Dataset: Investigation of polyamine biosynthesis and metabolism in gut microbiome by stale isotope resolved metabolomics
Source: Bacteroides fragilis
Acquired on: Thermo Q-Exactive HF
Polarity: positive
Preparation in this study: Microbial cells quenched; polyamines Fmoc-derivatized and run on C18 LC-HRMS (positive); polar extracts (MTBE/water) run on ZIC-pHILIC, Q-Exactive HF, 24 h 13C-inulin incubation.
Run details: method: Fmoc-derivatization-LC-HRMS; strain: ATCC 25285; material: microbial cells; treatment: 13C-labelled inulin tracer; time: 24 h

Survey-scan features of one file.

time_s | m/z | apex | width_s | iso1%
634 | 161.1074 | 2.2e6 | 9 | 11
634 | 219.0511 | 9.6e5 | 8 | 29
635 | 114.0917 | 1.9e6 | 6 | -
636 | 144.0809 | 7.1e6 | 9 | 12
636 | 98.5125 | 7.1e6 | 6 | -
636 | 205.0973 | 4.0e6 | 9 | 13
636 | 146.9804 | 3.6e6 | 133 | 4
636 | 220.0702 | 3.2e6 | 13 | 26
636 | 405.1574 | 1.9e6 | 9 | 32
636 | 231.5782 | 1.5e6 | 8 | 39
636 | 421.1313 | 1.3e6 | 9 | 29
636 | 236.0707 | 8.7e5 | 9 | 15
636 | 99.5316 | 8.2e6 | 33 | -
636 | 825.2984 | 6.2e6 | 8 | 52
636 | 102.0343 | 5.3e6 | 6 | -
636 | 111.0395 | 4.9e6 | 5 | -
636 | 130.1592 | 2.6e6 | 88 | -
636 | 432.1266 | 2.4e6 | 9 | 49
636 | 94.0456 | 2.0e6 | 42 | -
639 | 390.3108 | 3.1e6 | 11 | 46
639 | 853.3299 | 9.5e5 | 8 | 63
639 | 279.2319 | 9.2e5 | 31 | -
639 | 479.1493 | 8.8e5 | 8 | -
639 | 113.9640 | 3.4e6 | 8 | -
639 | 316.1309 | 1.0e6 | 9 | -
639 | 295.1524 | 8.5e5 | 9 | 15
640 | 132.1021 | 4.7e6 | 4 | -
641 | 116.0709 | 8.5e6 | 9 | 6
641 | 294.1489 | 4.1e6 | 9 | -
641 | 196.0702 | 8.3e5 | 8 | 28
642 | 154.9903 | 3.2e6 | 51 | -
642 | 422.3993 | 1.2e6 | 9 | 31
643 | 195.1745 | 1.2e6 | 9 | 16
644 | 110.0204 | 4.5e6 | 9 | -
644 | 299.2581 | 1.5e6 | 18 | 19
644 | 182.9853 | 1.1e6 | 50 | -
644 | 113.9640 | 3.5e6 | 9 | -
644 | 477.1334 | 2.3e6 | 9 | 29
644 | 204.1384 | 1.8e6 | 9 | 17
644 | 317.2687 | 1.0e6 | 12 | 21
644 | 197.0598 | 8.6e5 | 71 | -
645 | 85.0766 | 1.2e6 | 6 | -
645 | 446.2051 | 8.5e5 | 7 | -
645 | 83.0610 | 7.9e5 | 6 | -
646 | 254.2479 | 2.2e6 | 11 | 20
646 | 197.0780 | 1.0e6 | 8 | 36
646 | 82.5377 | 2.2e6 | 13 | -
647 | 98.5125 | 7.8e6 | 13 | -
647 | 118.0865 | 7.3e6 | 13 | -
647 | 208.5860 | 1.0e6 | 10 | -
647 | 296.1646 | 9.7e5 | 10 | -
648 | 110.0204 | 4.8e6 | 9 | -
648 | 308.0938 | 8.2e5 | 8 | 46
648 | 235.1694 | 4.9e6 | 8 | 17
648 | 577.2334 | 3.8e6 | 8 | 36
649 | 225.2214 | 8.1e5 | 27 | -
651 | 479.1495 | 1.0e6 | 7 | 28
651 | 249.1850 | 9.1e5 | 8 | 19
652 | 294.1614 | 7.9e5 | 15 | 45
652 | 113.9640 | 3.2e6 | 12 | -
652 | 271.2268 | 2.1e6 | 20 | -
652 | 507.1441 | 8.4e5 | 11 | 34
653 | 654.2938 | 2.9e6 | 11 | 42
653 | 585.2362 | 2.6e6 | 12 | 41
653 | 301.1042 | 2.1e6 | 7 | 35
653 | 130.1592 | 2.1e6 | 4 | -
653 | 85.0766 | 1.5e6 | 2 | -
653 | 83.0610 | 8.6e5 | 2 | -
655 | 399.6354 | 2.3e6 | 6 | 57
657 | 315.1015 | 1.8e6 | 4 | 40
657 | 664.4617 | 8.5e5 | 9 | -
658 | 118.0654 | 4.7e6 | 2 | -
658 | 350.1730 | 9.1e5 | 7 | -
658 | 571.2142 | 8.3e5 | 5 | 52
658 | 486.6802 | 8.1e5 | 4 | 64
659 | 632.3119 | 6.7e6 | 13 | 46
659 | 103.0547 | 5.6e6 | 3 | -
659 | 782.2982 | 5.6e6 | 8 | 53
659 | 433.1778 | 4.2e6 | 8 | 26
659 | 369.1809 | 2.6e6 | 9 | 27
659 | 130.1592 | 2.5e6 | 13 | -
659 | 455.1596 | 2.2e6 | 6 | 31
659 | 618.2960 | 1.8e6 | 7 | -
659 | 613.2311 | 1.7e6 | 7 | 42
659 | 376.1519 | 1.5e6 | 16 | -
659 | 521.2072 | 1.4e6 | 8 | 35
659 | 471.1337 | 1.2e6 | 5 | 29
659 | 798.2723 | 1.2e6 | 9 | 56
659 | 105.0719 | 1.1e6 | 2 | -
659 | 777.3366 | 1.0e6 | 10 | 50
659 | 608.2759 | 9.5e5 | 8 | 56
659 | 620.4369 | 9.4e5 | 8 | 41
659 | 450.2042 | 8.5e5 | 7 | 31
659 | 258.2429 | 7.9e5 | 8 | -
659 | 295.2269 | 7.8e5 | 12 | -
660 | 220.0588 | 1.5e6 | 12 | -
660 | 360.1207 | 1.2e6 | 8 | -
660 | 304.8755 | 9.7e5 | 7 | -
660 | 561.2200 | 8.1e5 | 7 | -
660 | 576.4104 | 1.1e6 | 9 | -
661 | 83.0610 | 1.8e6 | 3 | -
661 | 110.0716 | 1.3e6 | 4 | -
661 | 111.0920 | 1.0e6 | 3 | -
661 | 101.0713 | 8.2e5 | 4 | -
661 | 126.1028 | 7.7e5 | 5 | -
661 | 363.1379 | 7.7e6 | 12 | -
661 | 199.5456 | 3.9e6 | 17 | 29
661 | 114.0917 | 2.1e6 | 49 | -
661 | 622.2335 | 1.4e6 | 7 | 46
661 | 371.1241 | 1.4e6 | 12 | 58
661 | 191.5594 | 1.1e6 | 12 | -
661 | 563.1630 | 8.4e5 | 10 | -
661 | 444.0894 | 7.9e5 | 13 | -
662 | 200.5647 | 7.8e6 | 16 | -
662 | 413.3010 | 2.4e6 | 13 | -
662 | 122.0966 | 2.4e6 | 10 | -
662 | 543.2040 | 1.5e6 | 8 | -
662 | 77.0393 | 1.0e6 | 8 | -
662 | 146.0965 | 8.5e5 | 10 | -
662 | 220.5604 | 8.1e5 | 7 | -
663 | 698.8074 | 1.2e6 | 7 | 71
663 | 397.2011 | 1.5e6 | 7 | 31
663 | 79.0548 | 1.3e6 | 7 | -
663 | 160.0605 | 1.0e6 | 4 | -
663 | 370.3317 | 8.7e5 | 11 | -
663 | 698.3053 | 8.3e5 | 6 | -
663 | 281.2476 | 8.1e5 | 23 | -
663 | 76.3677 | 7.8e5 | 7 | -
664 | 103.0546 | 8.2e6 | 8 | -
664 | 363.6396 | 4.4e6 | 11 | 26
664 | 534.7166 | 4.2e6 | 9 | 84
664 | 706.2948 | 2.8e6 | 6 | 101
664 | 729.3104 | 2.8e6 | 20 | -
664 | 201.0664 | 2.2e6 | 15 | -
664 | 542.7022 | 2.1e6 | 9 | -
664 | 714.2818 | 1.5e6 | 7 | 89
664 | 414.2275 | 1.3e6 | 6 | 31
664 | 389.2223 | 1.3e6 | 10 | -
664 | 543.7042 | 1.3e6 | 7 | 43
664 | 326.2690 | 1.2e6 | 17 | 25
664 | 428.1168 | 1.2e6 | 15 | 39
664 | 361.1909 | 1.2e6 | 8 | -
664 | 419.1830 | 8.0e5 | 9 | -
664 | 83.0609 | 1.8e6 | 2 | -
664 | 484.4725 | 1.7e6 | 12 | 40
664 | 119.0687 | 1.1e6 | 10 | -
664 | 105.0741 | 1.1e6 | 9 | -
664 | 532.3844 | 1.1e6 | 9 | -
664 | 578.2900 | 1.1e6 | 7 | 73
664 | 112.0182 | 9.2e5 | 3 | -
665 | 166.0951 | 8.2e5 | 8 | -
667 | 444.3319 | 1.3e6 | 7 | -
667 | 488.3582 | 1.1e6 | 9 | 29
667 | 392.3134 | 9.5e5 | 11 | -
667 | 277.1799 | 8.8e5 | 6 | -
667 | 530.3241 | 2.8e6 | 33 | -
667 | 241.1709 | 1.9e6 | 16 | 21
667 | 394.3293 | 1.6e6 | 8 | 24
667 | 372.3473 | 1.2e6 | 9 | 36
667 | 400.3059 | 8.9e5 | 6 | -
668 | 330.2638 | 2.2e6 | 34 | -
669 | 445.2270 | 7.8e5 | 13 | 64
670 | 85.0766 | 3.0e6 | 9 | -
670 | 83.0610 | 1.7e6 | 2 | -
671 | 163.0754 | 6.6e6 | 12 | 12
671 | 365.1360 | 2.6e6 | 12 | -
671 | 343.1542 | 1.4e6 | 10 | -
671 | 747.3211 | 1.1e6 | 9 | 53
672 | 296.1646 | 2.7e6 | 9 | 21
672 | 118.0865 | 6.4e6 | 13 | 6
672 | 730.3135 | 1.6e6 | 20 | 34
672 | 769.3029 | 1.4e6 | 9 | 59
672 | 389.1836 | 1.3e6 | 8 | -
674 | 401.3010 | 5.5e6 | 11 | 23
674 | 338.3417 | 2.7e6 | 2 | 26
674 | 110.0204 | 2.6e6 | 8 | -
674 | 358.3678 | 1.5e6 | 3 | -
674 | 540.4259 | 1.3e6 | 2 | -
676 | 273.6481 | 8.9e5 | 22 | 37
677 | 111.0394 | 2.4e6 | 12 | -
677 | 102.0343 | 2.3e6 | 22 | -
677 | 251.1642 | 3.1e6 | 8 | 18
678 | 493.1282 | 1.3e6 | 8 | 39
678 | 346.1458 | 7.8e5 | 7 | 43
679 | 332.1621 | 8.9e5 | 6 | 24
680 | 85.0766 | 2.7e6 | 6 | -
680 | 294.1614 | 1.3e6 | 18 | -
680 | 87.0922 | 7.9e5 | 4 | -
680 | 310.1802 | 4.7e6 | 9 | 23
680 | 215.5938 | 1.8e6 | 8 | 28
681 | 204.0859 | 1.2e6 | 9 | 36
682 | 121.0650 | 6.1e6 | 23 | -
682 | 165.0700 | 1.6e6 | 10 | 14
682 | 110.0717 | 1.1e6 | 5 | -
683 | 124.0871 | 1.7e6 | 5 | -
683 | 561.2387 | 9.0e5 | 9 | -
684 | 371.1013 | 8.0e5 | 7 | 29
685 | 270.2428 | 9.1e5 | 10 | 21
685 | 83.0610 | 2.8e6 | 2 | -
685 | 110.0716 | 1.2e6 | 2 | -
685 | 704.3331 | 8.5e5 | 10 | 53
686 | 445.3272 | 7.8e5 | 21 | 31
687 | 313.2737 | 2.9e6 | 8 | 22
687 | 331.2842 | 2.7e6 | 8 | 24
687 | 130.0863 | 2.3e6 | 3 | -
687 | 266.2479 | 1.2e6 | 18 | -
687 | 279.2319 | 9.1e5 | 12 | 19
687 | 415.3167 | 4.8e6 | 10 | -
687 | 362.2254 | 1.0e6 | 8 | -
688 | 113.9640 | 2.1e6 | 52 | -
688 | 605.2647 | 8.7e5 | 9 | -
689 | 383.2041 | 3.8e6 | 8 | 21
689 | 85.0766 | 3.2e6 | 4 | -
689 | 416.3201 | 1.2e6 | 10 | 32
689 | 259.1540 | 1.1e6 | 8 | 13
689 | 378.2487 | 8.4e5 | 7 | -
690 | 303.1806 | 6.4e6 | 8 | 18
690 | 361.2220 | 5.7e6 | 8 | -
690 | 326.1966 | 3.6e6 | 8 | 23
690 | 285.1700 | 3.3e6 | 8 | 13
690 | 288.2808 | 2.4e6 | 28 | 20
690 | 214.2166 | 1.5e6 | 9 | 23
690 | 546.2982 | 9.0e5 | 30 | -
690 | 296.2585 | 4.0e6 | 9 | 21
690 | 341.2841 | 2.0e6 | 9 | 25
691 | 323.2732 | 8.2e5 | 9 | -
691 | 308.1645 | 6.3e6 | 9 | 24
691 | 190.0499 | 2.5e6 | 9 | -
691 | 209.0886 | 2.4e6 | 11 | 26
691 | 612.4834 | 1.5e6 | 10 | 45
692 | 317.1150 | 4.4e6 | 8 | 18
692 | 287.2774 | 3.8e6 | 28 | -
692 | 437.2085 | 2.7e6 | 6 | 45
692 | 306.1187 | 2.1e6 | 8 | -
692 | 307.1379 | 1.7e6 | 8 | 49
692 | 579.2929 | 1.4e6 | 7 | 39
692 | 551.8000 | 1.1e6 | 8 | 71
693 | 182.0813 | 4.6e6 | 3 | 13
693 | 121.0287 | 3.7e6 | 9 | 9
693 | 360.1593 | 2.7e6 | 2 | 31
693 | 338.1387 | 2.1e6 | 4 | 19
693 | 367.2018 | 2.0e6 | 2 | -
693 | 354.1700 | 1.8e6 | 19 | 25
693 | 151.0273 | 1.7e6 | 8 | -
693 | 388.1544 | 1.1e6 | 8 | 29
693 | 160.0605 | 1.1e6 | 4 | -
693 | 167.0339 | 9.0e5 | 8 | -
694 | 420.7103 | 9.0e5 | 10 | 62
694 | 258.0407 | 8.3e5 | 9 | -
694 | 130.0864 | 8.2e6 | 6 | -
694 | 85.0766 | 5.6e6 | 2 | -
694 | 83.0610 | 4.4e6 | 2 | -
694 | 149.0165 | 2.3e6 | 7 | -
694 | 111.0920 | 1.6e6 | 4 | -
694 | 97.0765 | 1.5e6 | 4 | -
694 | 101.0714 | 1.4e6 | 3 | -
694 | 128.1184 | 1.1e6 | 4 | -
694 | 279.1411 | 1.1e6 | 8 | -
694 | 213.1468 | 1.1e6 | 8 | -
694 | 306.6202 | 8.2e5 | 8 | 47
695 | 510.3486 | 4.7e6 | 29 | 28
695 | 268.2635 | 1.6e6 | 28 | 26
695 | 149.0291 | 1.5e6 | 10 | -
695 | 445.1950 | 1.4e6 | 7 | 62
695 | 531.3275 | 1.1e6 | 32 | -
695 | 318.6460 | 9.9e5 | 8 | -
695 | 412.7241 | 9.7e5 | 10 | 75
695 | 302.0701 | 8.5e5 | 11 | -
696 | 368.1280 | 9.8e5 | 5 | 29
696 | 385.2965 | 9.7e5 | 39 | -
696 | 208.0695 | 8.3e5 | 10 | -
696 | 663.4537 | 1.1e6 | 17 | -
697 | 212.1434 | 6.8e6 | 10 | -
697 | 251.1642 | 1.5e6 | 9 | -
697 | 312.2533 | 9.3e5 | 30 | -
697 | 205.1952 | 3.4e6 | 8 | -
697 | 556.5301 | 1.2e6 | 13 | -
697 | 206.1985 | 8.9e5 | 7 | -
698 | 83.0610 | 6.4e6 | 2 | -
698 | 124.0872 | 4.5e6 | 2 | -
698 | 352.3394 | 4.2e6 | 36 | 28
698 | 110.0716 | 3.9e6 | 5 | -
698 | 87.0922 | 1.8e6 | 6 | -
698 | 101.0714 | 1.7e6 | 3 | -
698 | 97.0765 | 1.7e6 | 4 | -
698 | 126.1028 | 1.4e6 | 9 | -
698 | 153.1136 | 1.1e6 | 5 | -
698 | 140.0819 | 1.1e6 | 2 | -
698 | 570.2027 | 8.6e5 | 7 | -
698 | 98.0605 | 1.8e6 | 2 | -
700 | 425.1746 | 1.0e6 | 7 | -
700 | 324.3262 | 9.0e5 | 9 | -
700 | 297.2424 | 8.7e5 | 10 | -
700 | 111.0395 | 2.0e6 | 8 | -
700 | 294.0850 | 1.2e6 | 16 | -
701 | 98.0605 | 6.6e6 | 3 | 7
702 | 211.0754 | 1.4e6 | 5 | -
702 | 382.3313 | 1.1e6 | 10 | -
702 | 843.5485 | 9.2e5 | 8 | 60
702 | 827.8231 | 8.3e5 | 11 | -
702 | 818.3347 | 3.0e6 | 14 | 107
703 | 533.2813 | 3.6e6 | 12 | -
703 | 576.2863 | 2.1e6 | 5 | 47
703 | 529.6951 | 8.5e5 | 6 | -
703 | 536.8269 | 8.1e5 | 8 | -
703 | 85.0766 | 8.2e6 | 2 | -
703 | 128.1184 | 1.5e6 | 5 | -
703 | 181.0923 | 1.1e6 | 13 | -
703 | 81.0453 | 9.5e5 | 6 | -
703 | 133.0973 | 8.5e5 | 9 | -
703 | 324.2897 | 7.9e5 | 21 | -
704 | 286.0988 | 5.8e6 | 15 | 36
704 | 98.5124 | 5.2e6 | 3 | -
704 | 560.2036 | 1.4e6 | 15 | 75
704 | 512.5036 | 8.5e6 | 10 | 36
704 | 571.1993 | 6.9e6 | 18 | 36
704 | 228.2323 | 3.0e6 | 9 | 16
704 | 551.2731 | 2.9e6 | 16 | 22
704 | 133.3112 | 1.5e6 | 9 | -
704 | 133.3079 | 1.5e6 | 10 | -
704 | 534.2846 | 1.5e6 | 7 | -
704 | 578.3010 | 1.3e6 | 7 | 38
704 | 810.8475 | 1.2e6 | 8 | 35
704 | 819.8395 | 8.5e5 | 13 | -
705 | 819.3387 | 1.8e6 | 12 | -
705 | 552.2174 | 1.7e6 | 11 | 31
705 | 826.3206 | 1.5e6 | 6 | 105
705 | 140.0819 | 1.1e6 | 6 | -
705 | 99.0557 | 9.8e5 | 8 | -
706 | 182.0813 | 7.1e6 | 3 | -
706 | 166.0863 | 6.0e6 | 4 | 10
706 | 358.3678 | 5.1e6 | 2 | -
706 | 132.1020 | 4.8e6 | 3 | -
706 | 540.4259 | 3.9e6 | 2 | 31
706 | 360.1593 | 3.6e6 | 3 | -
706 | 120.0810 | 3.2e6 | 4 | -
706 | 440.4095 | 2.3e6 | 3 | -
706 | 338.1397 | 1.8e6 | 3 | -
706 | 171.1128 | 1.7e6 | 3 | -
706 | 116.0709 | 1.5e6 | 3 | -
706 | 86.0970 | 9.9e5 | 5 | -
706 | 300.2896 | 9.4e5 | 2 | -
706 | 354.1701 | 2.1e6 | 4 | -
706 | 409.0847 | 1.5e6 | 16 | 34
706 | 388.1542 | 1.1e6 | 3 | -
706 | 176.0919 | 1.0e6 | 3 | -
707 | 124.0871 | 4.4e6 | 4 | -
707 | 123.0793 | 1.3e6 | 5 | -
707 | 304.8687 | 8.9e5 | 6 | -
707 | 552.7193 | 1.3e6 | 11 | -
708 | 101.0795 | 1.6e6 | 148 | -
710 | 111.0920 | 2.0e6 | 2 | -
710 | 122.0715 | 1.5e6 | 9 | -
710 | 112.0872 | 1.4e6 | 2 | -
710 | 98.0605 | 3.4e6 | 6 | -
710 | 411.0848 | 8.2e5 | 16 | -
711 | 283.2631 | 3.8e6 | 10 | 20
711 | 265.2527 | 1.8e6 | 11 | 20
711 | 172.1332 | 1.5e6 | 8 | -
711 | 153.0911 | 7.8e5 | 8 | -
711 | 98.5125 | 5.2e6 | 14 | -
711 | 170.1176 | 2.8e6 | 7 | 14
711 | 351.3004 | 7.7e5 | 8 | -
713 | 554.4414 | 3.2e6 | 10 | 34
713 | 344.2795 | 5.8e6 | 8 | 22
713 | 280.2636 | 1.1e6 | 10 | 24
713 | 509.3464 | 8.2e5 | 7 | -
714 | 338.3417 | 2.2e6 | 7 | 28
714 | 352.3572 | 1.4e6 | 12 | -
715 | 129.1023 | 4.4e6 | 2 | -
715 | 111.0205 | 2.6e6 | 48 | -
715 | 353.3429 | 1.3e6 | 9 | -
715 | 299.2581 | 2.9e6 | 7 | -
715 | 328.2636 | 2.8e6 | 7 | 25
715 | 173.1326 | 8.5e5 | 6 | -
715 | 524.3365 | 8.2e5 | 7 | 52
716 | 832.8521 | 8.8e5 | 2 | -
716 | 281.2475 | 8.2e5 | 7 | -
716 | 425.1498 | 7.8e5 | 8 | 32
717 | 124.0871 | 3.3e6 | 3 | -
717 | 83.0610 | 3.2e6 | 3 | -
717 | 87.0922 | 1.2e6 | 4 | -
717 | 130.1056 | 8.8e5 | 3 | -
718 | 122.0715 | 9.0e5 | 9 | -
718 | 566.2316 | 7.9e5 | 11 | -
719 | 301.0927 | 1.4e6 | 13 | -
719 | 304.8730 | 1.1e6 | 4 | -
719 | 85.0766 | 5.1e6 | 9 | -
719 | 293.1067 | 3.3e6 | 13 | -
720 | 124.0871 | 4.5e6 | 4 | -
720 | 848.8464 | 7.8e5 | 13 | -
721 | 112.0760 | 2.3e6 | 14 | -
721 | 130.1057 | 1.4e6 | 17 | -
721 | 839.8597 | 1.4e6 | 12 | -
721 | 423.0996 | 1.3e6 | 16 | 40
721 | 610.2369 | 8.7e5 | 12 | 36
721 | 173.0922 | 4.2e6 | 20 | -
721 | 564.2855 | 3.9e6 | 24 | 40
721 | 592.3164 | 2.7e6 | 9 | 45
721 | 86.0970 | 1.8e6 | 20 | -
